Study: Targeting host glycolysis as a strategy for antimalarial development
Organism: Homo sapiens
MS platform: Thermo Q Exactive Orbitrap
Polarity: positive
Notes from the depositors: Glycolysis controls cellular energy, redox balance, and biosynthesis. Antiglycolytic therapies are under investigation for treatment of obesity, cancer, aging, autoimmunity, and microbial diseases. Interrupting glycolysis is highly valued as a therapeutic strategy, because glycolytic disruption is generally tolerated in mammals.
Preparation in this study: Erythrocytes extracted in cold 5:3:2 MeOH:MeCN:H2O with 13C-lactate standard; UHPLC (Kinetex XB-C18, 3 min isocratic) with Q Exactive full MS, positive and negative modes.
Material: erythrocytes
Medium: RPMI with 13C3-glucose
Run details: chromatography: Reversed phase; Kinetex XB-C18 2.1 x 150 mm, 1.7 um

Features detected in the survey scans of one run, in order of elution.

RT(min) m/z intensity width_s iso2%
0.76 141.984 3.0e5 30 -
0.76 223.944 1.8e5 29 -
0.76 238.928 1.6e5 29 -
0.76 142.967 1.4e5 31 -
0.76 258.887 1.4e5 23 -
0.76 236.957 8.1e4 36 -
0.76 239.089 7.3e4 16 -
0.76 162.949 7.0e4 3 -
0.76 213.146 6.8e4 24 -
0.76 303.058 6.7e4 13 -
0.76 173.117 6.1e4 10 -
0.76 273.167 5.7e4 5 -
0.77 112.018 2.9e5 28 -
0.77 156.991 2.1e5 30 -
0.77 133.975 1.8e5 30 -
0.77 210.933 1.4e5 29 -
0.77 245.079 9.2e4 25 -
0.77 180.984 6.6e4 19 -
0.77 377.263 6.4e4 4 -
0.77 126.078 6.1e4 22 -
0.77 164.071 6.0e4 13 -
0.77 349.054 5.9e4 8 -
0.77 156.066 5.7e4 17 -
0.77 183.175 5.6e4 10 -
0.78 307.083 7.4e4 27 -
0.78 266.233 7.0e4 22 -
0.79 108.518 1.1e5 25 -
0.79 129.952 6.9e4 31 -
0.80 111.985 9.1e4 35 -
0.81 100.014 1.3e5 9 -
0.82 97.512 1.8e5 38 -
0.82 159.965 1.5e5 35 -
0.82 159.962 1.3e5 33 -
0.82 101.509 9.2e4 35 -
0.82 154.942 9.1e4 51 -
0.82 217.003 7.9e4 21 -
0.82 100.113 6.5e4 9 -
0.82 355.070 5.8e4 15 -
0.82 178.058 5.3e4 7 -
0.82 162.998 4.8e4 3 -
0.84 156.966 3.5e5 34 -
0.84 172.977 3.3e5 34 -
0.84 118.968 1.8e5 30 -
0.84 98.962 1.8e5 30 -
0.84 89.941 1.4e5 29 -
0.84 181.951 1.4e5 32 -
0.84 275.889 1.1e5 24 -
0.84 179.972 1.1e5 23 -
0.84 217.957 1.0e5 17 -
0.84 172.953 1.0e5 27 -
0.84 215.912 8.8e4 29 -
0.84 241.884 8.2e4 13 -
0.84 114.957 8.1e4 19 -
0.84 122.020 7.2e4 29 -
0.84 211.941 7.0e4 19 -
0.84 193.144 6.4e4 8 -
0.84 158.118 6.3e4 9 -
0.84 185.989 6.1e4 5 -
0.84 148.097 6.0e4 17 -
0.85 236.939 1.2e5 22 -
0.85 125.964 1.1e5 29 -
0.85 259.895 5.7e4 7 -
0.86 303.884 1.9e5 27 -
0.86 185.965 1.1e5 29 -
0.86 188.979 6.5e4 14 -
0.86 203.931 6.4e4 3 -
0.86 327.008 5.8e4 7 -
0.86 180.066 5.3e4 5 -
0.87 117.960 2.5e5 32 -
0.87 122.060 2.3e5 29 -
0.87 126.972 2.1e5 39 -
0.87 116.967 1.7e5 37 -
0.87 204.967 1.7e5 30 -
0.87 193.930 1.6e5 25 -
0.87 227.983 1.2e5 29 -
0.87 146.982 9.0e4 32 -
0.87 174.977 7.4e4 24 -
0.87 91.505 7.3e4 13 -
0.87 119.090 6.3e4 7 -
0.87 181.159 5.6e4 4 -
0.88 202.988 1.3e5 25 -
0.88 126.103 9.2e4 42 -
0.88 150.014 6.8e4 14 -
0.88 187.960 6.3e4 16 -
0.89 173.081 6.2e4 3 -
0.90 136.105 7.7e4 33 -
0.91 90.508 1.7e5 33 -
0.92 112.967 1.6e5 26 -
0.92 100.015 1.2e5 8 -
0.92 98.014 1.2e5 33 -
0.92 120.024 9.1e4 28 -
0.92 96.962 6.8e4 21 -
0.92 112.956 6.6e4 16 -
0.92 150.951 6.6e4 8 -
0.94 201.008 1.7e5 33 -
0.94 72.938 1.4e5 25 -
0.94 87.005 1.2e5 24 -
0.94 108.959 1.0e5 22 -
0.94 165.983 9.9e4 38 -
0.94 158.986 8.7e4 27 -
0.94 74.063 6.6e4 4 -
0.95 111.969 2.2e5 26 -
0.95 155.975 1.2e5 28 -
0.95 114.965 9.6e4 22 -
0.95 99.014 9.1e4 14 -
0.96 90.948 2.7e5 24 -
0.96 118.943 2.6e5 13 -
0.96 163.965 2.4e5 30 -
0.96 89.508 2.4e5 13 -
0.96 140.996 2.3e5 31 -
0.96 140.962 1.9e5 24 -
0.96 145.955 1.9e5 25 -
0.96 198.209 1.8e5 5 -
0.96 136.953 1.6e5 13 -
0.96 162.974 1.5e5 25 -
0.96 139.963 1.4e5 18 -
0.96 178.946 1.4e5 11 -
0.96 117.935 1.4e5 32 -
0.96 158.972 1.3e5 19 -
0.96 144.938 1.1e5 31 -
0.96 341.208 9.8e4 3 -
0.97 159.017 2.7e5 5 -
0.97 136.001 2.4e5 5 -
0.97 119.988 2.4e5 4 -
0.97 184.970 2.4e5 5 -
0.97 143.004 2.3e5 5 -
0.97 203.007 2.0e5 5 -
0.97 209.934 1.4e5 3 -
0.97 156.975 1.3e5 3 -
0.97 181.988 1.2e5 11 -
0.97 137.998 1.1e5 3 -
0.97 161.012 9.7e4 23 -
0.98 249.926 3.0e5 5 -
0.98 207.986 2.7e5 5 -
0.98 255.939 2.6e5 4 -
0.98 161.030 2.5e5 5 -
0.98 91.045 2.4e5 5 -
0.98 149.030 2.3e5 5 -
0.98 262.913 2.3e5 4 -
0.98 177.025 2.3e5 4 -
0.98 186.061 2.2e5 4 -
0.98 232.923 1.6e5 3 -
0.98 91.028 1.5e5 25 -
0.98 175.045 1.5e5 3 -
0.98 170.066 1.5e5 5 -
0.98 120.981 1.4e5 7 -
0.98 186.634 1.0e5 3 -
0.98 116.002 8.6e4 29 -
0.99 137.012 3.4e5 5 -
0.99 192.062 3.3e5 4 -
0.99 98.551 3.3e5 5 -
0.99 231.971 3.1e5 4 -
0.99 174.025 3.1e5 5 -
0.99 239.967 2.9e5 4 -
0.99 71.532 2.8e5 5 -
0.99 160.046 2.8e5 5 -
0.99 92.026 2.8e5 4 -
0.99 221.931 2.6e5 5 -
0.99 74.034 2.6e5 5 -
0.99 102.116 2.4e5 7 -
0.99 101.532 2.2e5 5 -
0.99 172.046 2.0e5 4 -
0.99 159.014 1.9e5 4 -
0.99 182.963 1.9e5 3 -
0.99 233.968 1.8e5 3 -
0.99 114.988 1.8e5 5 -
0.99 115.012 1.6e5 3 -
0.99 95.546 1.6e5 5 -
0.99 160.028 1.5e5 5 -
0.99 190.989 1.5e5 5 -
0.99 158.012 1.4e5 3 -
0.99 132.051 1.4e5 3 -
0.99 183.062 1.4e5 3 -
0.99 293.971 1.2e5 3 -
0.99 170.030 1.2e5 3 -
0.99 79.520 1.2e5 5 -
1.00 157.170 2.9e5 6 -
1.00 84.038 2.8e5 6 -
1.00 234.961 2.1e5 3 -
1.00 257.977 1.8e5 4 -
1.00 268.948 1.5e5 3 -
1.00 134.996 1.5e5 4 -
1.00 172.181 1.4e5 7 -
1.00 125.012 1.2e5 3 -
1.01 89.546 2.0e5 5 -
1.01 85.029 1.8e5 4 -
1.01 159.149 1.5e5 5 -
1.02 245.234 1.2e5 5 -
1.03 334.911 3.5e5 5 -
1.03 201.072 3.3e5 4 -
1.03 123.595 2.9e5 5 -
1.03 213.146 2.5e5 11 -
1.03 402.899 2.3e5 4 -
1.03 112.896 2.2e5 4 -
1.03 386.925 2.2e5 3 -
1.03 223.054 2.2e5 3 -
1.03 470.887 1.8e5 3 -
1.03 185.115 1.8e5 8 -
1.03 204.220 1.6e5 4 -
1.03 250.950 1.5e5 3 -
